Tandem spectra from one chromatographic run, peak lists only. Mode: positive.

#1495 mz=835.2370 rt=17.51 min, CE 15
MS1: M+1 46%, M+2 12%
mz,intensity
147.067,30
207.030,26
209.028,17
221.085,96
222.086,40
223.080,27
243.273,23
266.999,62
268.000,25
268.997,18
281.050,95
282.052,47
283.045,29
283.053,29
328.963,20
341.014,15
341.022,12
342.018,31
343.018,20
344.018,17
355.068,100
356.059,12
356.070,85
357.062,46
357.073,33
358.065,37
417.030,17
431.080,14

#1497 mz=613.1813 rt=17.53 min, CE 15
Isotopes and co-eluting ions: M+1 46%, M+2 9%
mz,intensity
147.066,39
149.066,20
221.077,12
221.083,43
222.089,25
223.080,21
223.089,12
224.081,14
227.045,62
267.001,51
267.998,35
268.992,25
268.998,33
269.995,14
281.049,50
282.046,18
282.053,26
283.046,31
283.057,25
328.969,14
329.961,13
355.068,38
356.065,28
356.075,23
357.066,100
358.068,45
359.067,16
402.977,26

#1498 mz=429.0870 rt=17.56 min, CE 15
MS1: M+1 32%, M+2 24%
mz,intensity
104.065,7
120.084,8
147.064,36
149.043,15
150.044,12
165.093,9
207.034,15
209.038,8
213.169,8
227.090,8
258.147,6
287.099,7
310.172,7
311.286,23
311.294,100
312.291,11
324.983,26
324.992,17
325.330,7
326.964,8
341.018,46
342.016,43
342.023,14
343.011,10
343.022,10
366.867,13
385.266,7
411.306,8

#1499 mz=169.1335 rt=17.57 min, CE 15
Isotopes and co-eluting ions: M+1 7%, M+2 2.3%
mz,intensity
108.084,51
111.058,33
127.056,42
139.053,73
153.103,35
169.137,100

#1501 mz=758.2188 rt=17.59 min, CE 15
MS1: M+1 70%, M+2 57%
mz,intensity
147.066,27
149.045,6
207.033,24
208.033,5
221.084,30
222.082,5
222.088,4
266.998,10
267.003,3
281.050,100
282.051,28
283.048,13
324.986,5
326.965,18
327.966,5
341.017,46
342.018,18
343.016,9
355.067,16
355.075,6
356.071,5
415.035,15
416.036,3
429.088,16
430.090,6
503.104,11
504.108,7
758.218,10

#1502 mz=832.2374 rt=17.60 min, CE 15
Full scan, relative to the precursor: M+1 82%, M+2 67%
mz,intensity
147.065,22
207.032,19
221.084,43
222.085,11
223.082,3
266.999,29
267.998,4
281.051,68
282.051,19
283.049,12
326.960,6
326.967,6
327.966,5
341.016,25
342.018,10
343.011,4
355.069,100
356.071,28
357.067,19
358.065,3
400.983,8
415.030,6
415.039,10
429.084,7
429.094,3
430.091,5
503.107,5
832.242,13

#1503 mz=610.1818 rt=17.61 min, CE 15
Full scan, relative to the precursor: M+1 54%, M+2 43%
mz,intensity
147.066,29
149.045,4
207.032,8
221.084,48
222.084,8
231.257,8
250.964,4
265.020,7
266.998,60
267.997,13
268.997,9
281.051,51
282.051,13
283.045,3
283.053,4
326.965,7
328.964,5
355.069,100
356.068,28
357.064,13
357.075,5
400.977,9
400.986,19
401.980,7
402.975,5
415.034,9
416.036,5
610.181,3

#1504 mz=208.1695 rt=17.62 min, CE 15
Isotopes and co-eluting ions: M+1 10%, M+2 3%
mz,intensity
123.070,3
127.001,4
136.079,2
148.076,6
149.082,4
151.097,7
162.091,20
163.097,6
163.102,2
165.111,4
165.115,4
176.108,17
177.114,14
177.121,3
178.123,41
179.125,3
192.114,2
192.138,100
193.145,52
194.146,4
194.153,2
208.170,88

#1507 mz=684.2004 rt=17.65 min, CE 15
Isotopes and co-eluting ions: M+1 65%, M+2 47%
mz,intensity
147.066,20
149.046,5
207.031,30
208.036,4
209.030,3
221.084,31
222.086,7
223.081,3
266.999,25
267.999,7
281.050,21
282.052,7
295.102,3
324.980,4
324.987,11
341.017,100
342.017,28
343.016,22
355.069,36
356.066,7
356.077,4
357.073,3
400.985,13
401.983,6
429.088,39
430.088,19
431.087,10
684.204,8

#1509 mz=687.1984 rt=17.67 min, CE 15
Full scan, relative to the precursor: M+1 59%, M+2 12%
mz,intensity
147.066,49
207.028,19
207.033,66
208.033,31
209.030,33
221.083,64
222.083,20
223.085,20
266.999,43
267.998,29
268.997,32
283.046,38
284.036,26
326.982,30
341.009,17
341.018,76
342.017,75
343.016,100
344.014,22
356.071,23
357.066,61
402.986,26
429.087,25
430.084,31
431.079,18
431.089,55
432.085,34
687.195,20

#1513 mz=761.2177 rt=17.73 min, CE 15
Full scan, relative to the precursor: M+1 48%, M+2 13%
mz,intensity
147.066,43
148.065,10
149.046,11
207.032,18
209.030,14
221.084,33
222.084,15
223.080,12
267.001,9
267.999,11
281.050,100
282.050,61
283.048,82
284.049,12
326.960,10
327.970,17
328.964,15
341.017,35
342.016,25
343.014,41
356.069,15
357.069,19
417.037,19
418.027,9
429.087,10
431.085,23
506.109,10
761.220,24

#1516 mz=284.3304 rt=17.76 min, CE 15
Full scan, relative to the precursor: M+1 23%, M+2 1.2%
mz,intensity
101.968,3
119.073,3
122.096,5
139.101,6
150.102,3
158.924,3
160.102,5
166.110,4
168.092,3
173.099,3
189.976,3
193.001,3
196.975,5
205.994,3
214.265,3
220.174,3
222.189,3
222.927,3
230.159,3
241.146,3
243.164,5
250.966,4
251.965,3
252.963,3
252.973,3
268.100,4
270.141,4
284.331,100

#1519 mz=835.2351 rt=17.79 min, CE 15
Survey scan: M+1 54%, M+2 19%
mz,intensity
147.066,28
148.068,11
161.116,13
207.033,33
221.080,23
221.086,73
222.083,27
223.082,23
266.998,57
281.052,92
282.046,22
282.053,31
283.042,14
283.051,38
341.014,18
342.014,19
343.007,12
355.060,19
355.071,73
356.069,58
356.077,20
357.068,100
358.069,24
415.035,20
416.030,14
417.032,16
429.089,11
835.236,37

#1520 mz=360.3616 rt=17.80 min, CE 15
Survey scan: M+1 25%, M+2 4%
mz,intensity
117.067,3
119.086,5
136.042,11
161.828,2
162.118,2
187.894,2
190.100,2
199.078,2
212.084,6
222.132,3
237.930,2
240.272,2
250.105,3
251.047,2
268.299,75
268.965,2
269.302,24
270.306,2
281.755,3
297.924,4
302.215,2
312.327,2
326.968,3
327.961,8
328.955,4
328.986,3
330.654,3
360.360,100

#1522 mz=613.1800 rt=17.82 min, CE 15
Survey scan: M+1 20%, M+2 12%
mz,intensity
119.942,73
147.065,91
148.066,31
149.064,35
207.026,23
221.080,23
221.086,87
222.087,65
223.086,24
252.967,35
256.161,20
266.997,100
267.998,73
268.995,59
269.996,43
281.052,86
282.056,35
283.049,91
328.964,21
355.061,22
355.071,63
356.070,85
357.057,51
357.068,97
358.068,21
358.076,28
359.058,27
402.984,29

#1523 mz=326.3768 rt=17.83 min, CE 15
mz,intensity
107.089,4
119.088,5
133.084,3
147.116,4
152.062,6
153.070,9
160.117,6
186.221,23
187.224,8
188.117,9
199.154,4
214.084,3
215.024,11
216.097,4
225.154,4
228.115,4
240.268,3
241.140,4
244.218,3
251.100,4
266.189,4
268.259,13
269.254,3
281.296,9
296.290,5
301.196,3
321.984,7
326.376,100

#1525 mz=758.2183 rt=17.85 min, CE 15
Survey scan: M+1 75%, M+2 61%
mz,intensity
147.066,28
149.045,5
207.032,20
208.033,4
221.084,31
222.086,5
265.020,4
267.000,13
281.050,100
282.051,33
283.045,7
283.052,8
324.983,3
326.965,22
327.965,3
341.017,45
342.018,14
343.018,6
355.070,19
356.072,5
415.034,18
416.035,7
429.086,15
430.086,5
431.087,4
503.105,12
504.105,8
758.216,10

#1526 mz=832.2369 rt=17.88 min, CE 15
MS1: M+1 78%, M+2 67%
mz,intensity
147.066,20
149.045,5
207.033,15
221.084,46
222.085,12
223.080,8
266.998,37
267.999,6
281.051,74
282.051,18
283.048,10
299.061,5
326.966,10
341.017,27
342.018,9
343.016,7
355.069,100
356.069,37
357.067,22
400.987,11
402.980,5
415.035,10
416.036,4
429.087,10
430.088,4
503.108,9
504.109,3
832.236,11

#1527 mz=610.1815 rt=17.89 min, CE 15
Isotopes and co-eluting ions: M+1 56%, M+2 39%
mz,intensity
147.066,19
207.030,4
221.084,47
222.087,9
223.083,5
249.987,3
265.020,6
266.999,75
268.000,17
268.997,11
281.052,58
282.046,4
282.052,13
283.048,6
283.054,4
285.009,7
326.967,9
327.967,6
328.967,3
355.069,100
356.070,39
357.061,8
357.068,15
400.984,28
401.983,9
415.036,9
417.030,3
610.183,6

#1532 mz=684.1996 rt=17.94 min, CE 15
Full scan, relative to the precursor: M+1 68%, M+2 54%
mz,intensity
147.062,4
147.066,19
148.066,4
149.046,5
207.032,34
208.032,6
209.030,3
221.084,40
222.084,8
223.083,5
266.999,27
267.999,8
281.050,29
282.052,7
324.987,16
325.984,5
341.017,100
342.018,35
343.015,18
355.069,34
356.071,12
357.067,7
400.983,14
401.984,5
429.088,43
430.088,17
431.087,10
684.197,8

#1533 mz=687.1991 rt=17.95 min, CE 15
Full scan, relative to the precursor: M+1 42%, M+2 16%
mz,intensity
147.067,24
207.031,26
208.033,14
209.030,14
221.085,38
222.085,17
223.081,22
223.088,12
266.998,19
267.997,13
269.001,16
281.049,11
283.045,10
283.052,14
341.012,19
341.018,51
342.011,16
342.021,12
343.015,100
344.008,11
344.017,38
345.016,18
355.066,13
402.983,16
429.087,15
430.088,17
431.086,39
432.082,17

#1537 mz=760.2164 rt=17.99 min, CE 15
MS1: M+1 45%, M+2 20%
mz,intensity
147.065,33
149.045,10
207.033,25
208.033,10
221.085,28
222.085,13
266.998,11
281.051,100
282.051,44
283.049,48
284.047,10
326.964,17
328.964,11
341.017,33
342.017,18
343.014,21
355.071,13
356.073,10
357.066,11
415.036,12
416.039,9
417.034,13
429.092,8
430.087,11
431.090,10
504.109,11
505.105,9
760.214,14

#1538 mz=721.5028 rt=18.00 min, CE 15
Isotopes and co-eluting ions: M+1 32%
mz,intensity
119.131,100
119.157,49
130.087,23
133.098,26
140.105,23
157.049,23
227.193,21
227.199,38
252.153,24
291.268,21
308.336,23
322.336,23
355.068,21
357.274,22
372.377,28
380.310,21
382.405,28
468.241,29
498.288,23
526.772,35
551.882,23
559.001,23
561.176,26
581.171,32
615.777,27
629.848,35
633.458,21
666.475,25

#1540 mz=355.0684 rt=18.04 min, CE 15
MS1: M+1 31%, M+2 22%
mz,intensity
157.088,10
201.109,9
208.992,9
222.939,7
223.937,9
224.912,6
230.123,6
250.967,72
251.961,10
252.947,6
252.965,7
265.201,6
266.998,100
267.994,9
268.980,11
268.995,20
269.998,9
285.008,8
324.986,9
326.963,19
326.978,11
333.172,8
339.181,8
339.189,18
340.182,7
341.007,8
341.022,11
341.260,8

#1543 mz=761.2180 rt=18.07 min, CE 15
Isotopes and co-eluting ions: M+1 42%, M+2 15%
mz,intensity
147.064,20
147.069,20
207.032,21
208.035,10
209.030,10
221.083,33
222.087,11
223.083,10
281.051,100
282.052,54
283.044,25
283.050,62
284.051,21
326.968,14
328.961,14
341.017,27
342.015,17
343.016,44
344.013,16
355.069,16
356.071,11
357.070,22
416.036,13
417.029,9
431.088,12
505.102,22
506.101,10
761.221,24

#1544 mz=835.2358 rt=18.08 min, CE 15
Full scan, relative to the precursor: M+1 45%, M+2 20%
mz,intensity
147.065,15
147.069,23
207.034,13
221.084,46
221.089,17
222.084,33
223.082,19
267.000,32
267.998,23
268.997,22
281.045,24
281.051,76
282.051,49
283.041,12
283.051,50
284.050,14
341.019,22
342.022,20
343.014,28
355.070,100
356.070,83
357.066,60
357.076,24
358.067,27
359.065,15
416.038,20
417.031,13
835.233,36

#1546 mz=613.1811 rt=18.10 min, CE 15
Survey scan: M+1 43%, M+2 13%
mz,intensity
131.995,18
147.067,20
148.068,17
149.062,34
210.889,14
221.083,42
222.084,23
222.091,16
223.077,13
223.084,22
265.018,12
266.998,41
268.003,40
268.997,54
269.995,16
281.049,24
282.051,52
283.048,64
285.049,11
328.963,13
355.061,13
355.069,14
355.077,22
356.069,51
357.064,100
357.073,27
358.067,60
359.066,17

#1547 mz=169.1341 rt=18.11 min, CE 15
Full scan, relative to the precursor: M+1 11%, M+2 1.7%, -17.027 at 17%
mz,intensity
120.045,72
124.100,100
129.071,48
138.057,74
142.118,96
142.159,41
145.091,62
152.126,34
153.104,48
153.135,62
157.076,77
167.070,67
169.136,48

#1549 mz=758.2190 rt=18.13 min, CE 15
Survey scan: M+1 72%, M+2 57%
mz,intensity
147.066,24
149.045,6
207.032,21
208.032,4
221.085,25
222.086,4
266.999,11
281.050,100
282.052,27
283.048,16
324.986,6
326.966,17
327.966,4
328.962,3
341.017,44
342.018,14
343.014,7
355.069,18
415.035,18
416.038,7
417.029,3
429.087,13
430.086,5
503.103,10
503.114,4
504.110,5
505.103,5
758.216,11

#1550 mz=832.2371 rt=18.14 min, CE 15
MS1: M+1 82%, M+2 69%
mz,intensity
147.066,20
149.045,4
207.033,18
221.084,50
222.085,10
223.081,7
266.999,33
267.999,7
268.996,5
281.051,68
282.052,18
283.045,5
283.051,4
326.965,13
327.968,4
341.018,28
342.018,6
355.069,100
356.070,32
357.065,14
357.074,5
358.069,4
400.984,10
415.035,12
416.034,4
429.085,9
503.106,6
832.237,6

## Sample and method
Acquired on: Waters SYNAPT G2-S
